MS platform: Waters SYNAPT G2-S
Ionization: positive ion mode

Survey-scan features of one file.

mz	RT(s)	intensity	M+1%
280.103	7	8.0e2	-
280.104	25	8.1e2	8
194.130	61	6.0e2	-
428.030	62	7.4e3	15
450.009	62	9.7e2	-
280.103	66	6.9e2	-
450.011	66	6.0e2	-
136.077	66	7.7e2	-
280.102	76	6.3e2	-
124.039	95	5.6e2	-
280.103	100	6.5e2	-
280.102	114	6.3e2	-
280.102	127	5.9e2	-
428.030	130	6.6e2	-
136.077	131	6.2e2	-
280.103	139	7.0e2	-
280.104	160	6.6e2	-
280.103	162	5.6e2	-
280.103	177	5.8e2	-
124.039	180	5.6e2	-
194.130	193	5.7e2	-
256.976	198	6.0e2	-
280.103	212	6.2e2	-
280.103	222	6.1e2	-
256.972	222	5.9e2	-
256.973	249	6.7e2	-
124.040	252	5.6e2	-
256.973	256	5.9e2	-
280.103	258	5.9e2	-
280.102	271	6.7e2	-
280.103	278	5.8e2	-
280.102	295	6.5e2	-
341.093	299	9.0e2	-
341.095	300	1.0e3	-
280.103	303	6.2e2	-
124.040	307	7.0e2	-
256.973	313	6.7e2	-
194.128	316	5.6e2	-
428.030	323	5.6e2	-
194.130	325	5.7e2	-
98.991	325	3.4e3	-
280.103	328	6.8e2	16
194.130	350	6.2e2	-
280.103	351	6.8e2	-
124.040	352	5.5e2	-
280.103	371	7.0e2	-
271.209	371	7.1e2	-
280.103	375	5.7e2	-
194.131	390	6.7e2	-
275.055	397	8.2e2	24
280.105	398	6.0e2	22
124.040	401	6.5e2	-
432.273	401	5.8e2	-
415.247	402	5.9e2	-
275.056	405	6.8e2	-
476.295	414	7.5e2	-
194.129	418	5.9e2	-
520.316	423	8.0e2	-
564.338	431	7.9e2	-
280.103	436	6.5e2	20
608.359	438	6.6e2	-
194.129	439	6.3e2	-
194.131	440	5.6e2	-
467.602	440	5.6e2	37
194.130	445	6.3e2	20
280.102	452	7.4e2	-
194.130	454	6.4e2	-
280.101	458	6.3e2	-
474.639	462	5.6e2	-
280.118	463	7.3e2	-
280.121	463	6.3e2	-
948.226	463	5.6e2	-
266.196	464	1.0e3	-
226.203	464	8.7e2	-
194.141	464	5.7e2	-
194.142	471	6.3e2	-
182.214	471	6.2e3	-
140.026	471	5.6e2	-
183.218	472	1.1e3	-
98.997	473	3.1e3	-
210.210	473	9.5e2	-
183.218	480	6.0e2	-
184.193	482	1.2e3	22
309.237	483	9.2e2	-
325.211	484	6.0e2	-
184.194	486	5.6e2	-
625.328	493	9.7e2	-
280.120	495	6.4e2	-
367.230	496	8.9e2	-
280.121	498	6.3e2	-
280.120	503	6.8e2	-
428.054	507	5.7e2	-
554.679	511	7.8e2	-
554.683	512	1.1e3	-
885.216	512	6.6e2	-
543.692	513	1.7e3	55
236.191	513	7.5e2	-
885.717	514	7.0e2	-
431.294	521	1.3e3	-
355.286	522	7.0e2	-
